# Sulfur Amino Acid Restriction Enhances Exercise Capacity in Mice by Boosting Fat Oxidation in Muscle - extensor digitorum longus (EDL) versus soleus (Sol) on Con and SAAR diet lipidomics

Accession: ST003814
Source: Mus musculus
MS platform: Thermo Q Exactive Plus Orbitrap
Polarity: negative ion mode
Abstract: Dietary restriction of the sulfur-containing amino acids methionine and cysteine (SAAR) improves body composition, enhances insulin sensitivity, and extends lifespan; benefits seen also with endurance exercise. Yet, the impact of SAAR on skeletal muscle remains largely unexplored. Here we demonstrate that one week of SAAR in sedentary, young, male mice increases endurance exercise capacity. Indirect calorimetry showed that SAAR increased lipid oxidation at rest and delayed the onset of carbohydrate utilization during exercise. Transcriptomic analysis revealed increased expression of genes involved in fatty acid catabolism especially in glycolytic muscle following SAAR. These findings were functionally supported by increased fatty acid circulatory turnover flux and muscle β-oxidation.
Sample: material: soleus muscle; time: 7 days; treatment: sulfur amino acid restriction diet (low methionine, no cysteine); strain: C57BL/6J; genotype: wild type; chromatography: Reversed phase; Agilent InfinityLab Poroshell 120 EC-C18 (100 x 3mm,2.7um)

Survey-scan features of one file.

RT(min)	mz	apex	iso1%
7.60	355.286	4.0e5	24
7.62	293.179	3.2e6	14
7.62	271.228	1.2e6	18
7.62	253.218	7.7e5	18
7.62	283.228	5.2e5	19
7.65	325.185	1.7e7	20
7.65	407.188	4.8e5	22
7.65	315.254	4.1e5	-
7.65	353.270	2.6e5	25
7.65	277.145	2.6e5	19
7.67	429.334	9.6e5	24
7.67	315.197	8.2e5	22
7.72	388.156	1.5e6	25
7.72	301.181	2.9e5	21
7.77	233.155	1.4e7	16
7.79	247.170	1.5e6	15
7.79	331.192	4.3e5	-
7.79	567.297	2.6e5	39
7.79	305.212	2.2e5	20
7.81	313.181	1.3e7	22
7.81	297.244	4.8e6	18
7.81	277.181	1.8e6	19
7.81	275.166	1.3e6	18
7.81	337.206	9.1e5	17
7.81	395.184	6.1e5	23
7.81	474.023	5.3e5	25
7.84	279.233	9.7e5	20
7.84	482.349	3.1e5	32
7.86	345.207	2.0e6	22
7.86	430.354	2.4e5	28
7.89	327.197	4.1e5	24
7.89	421.204	3.3e5	26
7.91	339.200	8.5e6	21
7.91	381.232	7.3e5	21
7.91	513.310	2.3e5	26
7.93	327.254	7.1e5	22
7.93	425.258	5.8e5	22
7.93	469.284	3.9e5	25
7.93	553.281	3.1e5	34
7.96	367.286	5.9e5	24
7.98	269.212	3.0e6	18
7.98	311.260	8.1e5	19
7.98	273.135	2.2e5	-
8.00	578.347	4.2e5	27
8.00	476.338	3.0e5	31
8.03	458.349	3.8e5	30
8.03	626.347	3.1e5	32
8.05	343.170	3.8e5	25
8.08	317.213	1.3e6	21
8.08	341.270	3.2e5	23
8.10	425.328	2.8e5	24
8.15	521.363	2.6e6	30
8.17	433.067	2.7e5	38
8.20	321.211	4.4e5	19
8.20	327.197	3.3e5	26
8.25	281.249	1.5e6	19
8.25	484.365	4.4e5	32
8.29	257.155	2.5e6	20
8.29	221.155	9.6e5	16
8.29	331.192	6.6e5	21
8.29	325.275	2.5e5	22
8.32	250.145	2.8e6	15
8.32	315.254	3.5e5	23
8.34	457.365	4.3e5	28
8.36	554.347	2.4e6	31
8.39	299.259	1.4e6	20
8.39	553.876	2.6e5	-
8.41	223.029	2.2e6	3
8.41	473.283	1.2e6	29
8.41	239.060	6.2e5	-
8.41	295.228	4.4e5	20
8.41	224.028	2.9e5	-
8.41	497.093	2.2e5	34
8.46	329.176	6.1e5	23
8.49	249.150	6.3e5	15
8.53	339.291	2.5e6	24
8.53	428.338	3.9e5	25
8.56	580.363	2.4e5	34
8.58	297.244	3.0e6	20
8.61	369.301	5.0e5	22
8.61	321.244	2.3e5	19
8.66	409.333	2.7e5	27
8.73	353.307	4.2e5	24
8.75	271.171	1.1e6	21
8.78	319.228	1.2e6	20
8.83	269.213	2.2e6	17
8.88	349.242	2.2e5	20
8.93	504.266	2.4e5	41
9.05	223.029	1.2e6	4
9.05	271.228	9.6e5	18
9.05	239.060	3.8e5	-
9.05	485.313	2.1e5	31
9.20	582.379	1.2e6	32
9.27	213.186	6.3e5	15
9.32	297.186	1.9e6	21
9.37	381.338	1.5e6	26
9.37	775.622	8.8e5	49
9.37	751.577	3.6e5	54
9.37	778.596	3.4e5	52
9.39	411.348	3.2e5	28
9.39	461.313	2.4e5	27
9.51	285.186	7.8e5	22
9.51	655.422	6.5e5	44
9.51	255.176	3.5e5	20
9.51	367.189	3.1e5	26
9.54	460.043	7.8e5	20
9.56	299.202	7.5e7	22
9.56	311.202	3.9e6	23
9.56	381.205	3.7e6	24
9.56	241.217	1.2e6	17
9.56	621.393	9.6e5	45
9.56	357.161	4.7e5	20
9.56	463.208	4.6e5	36
9.56	395.189	4.3e5	24
9.56	384.179	4.1e5	23
9.56	599.411	2.5e5	44
9.56	437.236	2.2e5	22
9.56	545.211	2.2e5	32
9.58	395.353	4.0e5	27
9.61	487.328	1.4e6	28
9.61	463.283	3.7e5	30
9.61	317.212	2.3e5	23
9.63	490.302	2.4e5	24
9.66	239.202	2.6e5	20
9.68	465.305	2.8e5	34
9.70	313.217	4.6e7	23
9.70	395.220	2.3e6	23
9.70	649.424	3.4e5	54
9.70	477.224	3.2e5	32
9.70	409.205	3.0e5	35
9.70	371.176	2.9e5	25
9.73	474.059	5.8e5	27
9.78	297.244	2.1e6	19
9.78	313.079	3.5e5	-
9.78	645.131	2.7e5	53
9.78	672.149	2.3e5	67
9.78	223.028	2.2e5	-
9.80	227.202	1.1e7	16
9.80	309.205	3.7e5	20
9.85	757.611	3.1e5	63
9.87	760.586	3.1e5	48
9.87	313.036	2.4e5	-
9.89	313.395	3.8e5	24
9.89	398.195	2.2e5	29
9.97	277.217	3.5e5	23
9.99	793.628	4.4e5	51
9.99	786.639	2.3e5	-
10.01	739.657	1.6e7	48
10.01	742.632	1.5e7	48
10.01	715.613	1.1e7	47
10.01	839.619	3.2e6	59
10.01	725.642	6.8e5	50
10.01	981.859	3.1e5	64
10.01	811.587	2.6e5	48
10.04	683.595	4.3e5	44
10.04	686.569	3.1e5	50
10.06	299.259	8.5e5	18
10.06	659.550	2.9e5	48
10.06	860.448	2.4e5	63
10.06	760.310	2.2e5	51
10.08	759.626	4.8e7	51
10.08	735.582	3.3e7	48
10.08	301.217	2.6e7	21
10.08	383.220	1.2e6	25
10.08	841.627	1.2e6	51
10.08	699.599	5.7e5	56
10.08	789.636	3.7e5	50
10.08	923.631	2.1e5	61
10.10	762.600	4.6e7	49
10.10	859.587	8.2e6	63
10.10	745.610	1.6e6	57
10.10	813.597	1.2e6	53
10.10	779.588	5.5e5	57
10.10	831.556	5.1e5	69
10.10	325.217	4.3e5	29
10.10	965.759	4.1e5	76
10.10	857.593	4.0e5	52
10.10	806.607	3.6e5	57
10.10	758.960	2.9e5	54
10.10	761.929	2.9e5	49
10.10	734.948	2.1e5	47
10.13	862.444	2.3e5	52
10.17	253.217	3.6e6	19
10.20	242.176	5.8e5	16
10.32	423.385	1.4e6	28
10.32	453.395	3.4e5	35
10.34	241.217	4.5e6	16
10.39	757.611	3.4e5	55
10.39	760.589	3.0e5	50
10.43	327.233	8.9e5	24
10.48	279.233	5.5e6	20
10.53	746.169	2.5e5	64
10.53	223.029	2.3e5	-
10.55	242.176	1.0e6	14
10.58	437.400	2.3e5	31
10.58	767.688	2.1e5	51
10.60	381.229	1.9e6	24
10.60	441.250	1.3e6	31
10.60	417.205	5.2e5	24
10.63	395.244	2.2e5	22
10.67	787.657	1.1e6	54
10.67	790.632	8.6e5	52
10.67	887.619	2.2e5	59
10.72	267.233	4.7e5	19
10.77	303.233	1.7e7	22
10.77	385.236	1.0e6	25
10.77	467.239	2.0e5	26
10.81	417.322	2.0e6	26
10.86	613.541	9.6e5	40
10.86	559.473	3.6e5	40
10.86	581.455	2.6e5	38
10.86	236.105	2.2e5	-
10.88	256.110	2.3e5	-
10.91	255.233	2.9e8	17
10.91	337.236	9.5e6	21
10.91	955.844	4.7e6	64
10.91	511.473	3.1e6	34
10.91	416.074	1.9e6	23
10.91	533.455	1.8e6	36
10.91	419.239	1.3e6	20
10.91	615.458	9.3e5	40
10.91	935.875	8.1e5	62
10.91	293.176	7.6e5	17
10.91	420.068	5.9e5	19
10.91	762.634	4.4e5	-
10.91	501.242	3.8e5	27
10.91	697.461	3.8e5	46
10.91	221.889	3.5e5	-
10.91	219.891	2.8e5	-
10.91	305.249	2.4e5	-
10.91	893.680	2.3e5	46
10.91	473.283	2.2e5	32
10.91	395.195	2.1e5	-
10.91	811.676	2.1e5	45
10.91	433.113	2.1e5	-
10.91	221.155	2.1e5	-
10.93	256.107	4.4e5	-
10.93	313.192	3.1e5	29
10.93	422.230	2.3e5	-
10.93	699.601	2.1e5	59
10.95	255.100	2.0e6	17
11.02	297.280	7.3e5	23
11.05	267.233	3.8e5	17
11.07	551.338	2.1e5	38
11.10	341.270	2.3e5	22
11.17	281.249	1.9e7	19
11.17	363.252	5.1e5	24
11.17	345.282	2.2e5	20
11.19	317.249	5.7e5	24
11.26	400.322	3.0e5	28
11.31	223.029	4.7e5	-
11.31	495.442	2.7e5	26
11.31	820.187	2.4e5	70
11.36	465.431	9.5e5	37
11.36	358.312	2.4e5	22
11.48	269.249	1.2e7	19
11.48	351.252	3.6e5	19
11.57	369.301	2.3e5	25
11.83	295.264	2.8e5	21
11.88	455.248	2.8e6	35
11.91	491.225	4.7e5	36
12.02	325.311	8.5e5	27
12.02	219.855	2.9e5	-
12.05	529.266	1.5e6	37
12.05	284.115	9.5e5	-
12.05	753.524	7.9e5	37
12.05	284.415	4.6e5	-
12.05	762.634	3.8e5	-
12.05	379.252	3.6e5	-
12.05	221.852	3.4e5	-
12.05	468.186	3.3e5	-
12.05	490.147	2.5e5	-
12.05	309.174	2.3e5	-
12.05	945.574	2.3e5	67
12.05	421.299	2.3e5	-
12.07	283.264	5.2e8	19
12.07	365.267	1.5e7	22
12.07	567.536	1.4e7	41
12.07	444.106	6.5e6	23
12.07	589.518	5.5e6	40
12.07	983.875	5.2e6	70
12.07	739.657	3.3e6	48
12.07	671.521	2.2e6	37
12.07	448.099	1.8e6	21
12.07	447.270	1.7e6	24
12.07	421.227	1.5e6	25
12.07	963.907	1.2e6	66
12.07	223.028	1.1e6	-
12.07	219.892	8.5e5	-
12.07	221.889	8.0e5	-
12.07	895.770	6.6e5	66
12.07	461.144	5.8e5	23
12.07	383.189	5.5e5	-
12.07	239.060	5.1e5	-
12.07	459.143	4.8e5	-
12.07	442.111	4.4e5	-
12.07	977.772	4.0e5	79
12.07	458.145	3.9e5	-
12.07	455.146	3.3e5	-
12.07	223.886	2.9e5	-
12.07	381.241	2.9e5	-
12.07	460.145	2.8e5	-
12.07	463.346	2.6e5	-
12.07	512.245	2.6e5	-
12.07	340.203	2.5e5	-
12.07	473.282	2.5e5	-
12.07	221.155	2.3e5	-
12.07	488.150	2.3e5	-
12.07	457.144	2.2e5	-
12.07	282.810	2.1e5	-
12.09	293.176	8.9e5	25
12.09	284.420	8.7e5	-
12.09	341.223	6.7e5	21
12.09	368.241	3.1e5	-
12.09	236.105	3.1e5	-
12.12	283.108	1.7e6	19
12.12	654.302	7.7e5	27
12.12	345.280	2.2e5	-
12.21	695.632	1.2e6	50
12.21	369.301	3.2e5	23
12.21	795.593	2.5e5	57
12.23	698.606	8.2e5	52
12.23	671.587	5.2e5	48
12.26	339.327	6.2e5	24
12.28	311.296	1.2e6	22
12.30	815.562	1.1e6	60
12.30	309.280	6.7e5	22
12.30	701.585	2.7e5	50
12.33	715.600	7.4e6	48
12.33	718.575	4.9e6	50
12.33	691.556	3.0e6	46
12.33	537.489	2.9e5	36
12.35	373.313	8.2e5	22
12.40	507.478	9.8e5	38
12.42	654.303	7.1e5	30
12.45	386.343	7.3e5	28
12.49	257.819	3.8e5	-
12.57	721.648	2.5e5	50
12.59	724.622	2.3e5	38
12.64	297.280	2.9e6	22
12.66	672.293	4.2e5	29
12.66	915.599	3.7e5	70
12.66	397.333	3.3e5	23
12.68	741.616	1.6e6	-
12.68	744.591	1.4e6	42
12.71	717.572	7.7e5	-
12.71	841.578	3.7e5	62
12.76	747.519	1.2e6	46
12.87	909.550	1.1e6	56
12.87	861.550	5.3e5	-
12.90	885.550	2.6e6	57
12.90	836.545	1.2e6	50
12.90	788.546	3.4e5	48
12.92	745.609	2.3e5	-
12.99	459.327	1.6e6	33
13.04	834.529	1.4e6	51
13.06	734.310	3.0e5	28
13.06	911.561	2.1e5	66
13.09	777.633	2.8e5	41
13.11	723.663	9.1e6	47
13.11	726.637	8.1e6	47
13.11	699.619	4.7e6	46
13.11	823.624	1.8e6	62
13.11	709.647	5.3e5	48
13.11	625.427	2.1e5	53
13.13	761.581	2.6e6	-
13.13	367.358	6.6e5	27
13.16	862.560	2.0e6	53
13.18	672.293	1.4e6	31
13.18	887.564	4.2e5	-
13.18	818.534	3.0e5	52
13.18	832.549	2.5e5	47
13.20	815.562	7.0e5	-
13.20	393.299	6.9e5	22
13.20	814.561	5.8e5	-
13.20	825.632	5.3e5	40
13.20	841.596	3.0e5	54
13.20	790.611	2.2e5	-
13.20	773.640	2.2e5	67
13.23	743.631	4.9e7	51
13.23	746.605	2.8e7	50
13.23	311.296	2.5e7	22
13.23	719.587	1.8e7	47
13.23	843.593	6.4e6	63
13.23	729.616	1.6e6	54
13.23	995.912	1.2e6	72
13.23	797.603	8.8e5	49
13.23	683.606	4.0e5	53
13.23	967.880	3.6e5	76
13.23	939.849	3.3e5	61
13.23	995.785	2.8e5	59
13.23	949.765	2.7e5	62
13.27	764.545	1.2e6	46
13.30	579.535	2.7e5	35
13.32	519.348	4.6e5	35
13.34	667.600	3.1e5	34
13.37	337.311	9.4e5	25
13.37	838.561	4.6e5	50
13.37	850.560	3.3e5	52
13.37	936.576	2.2e5	52
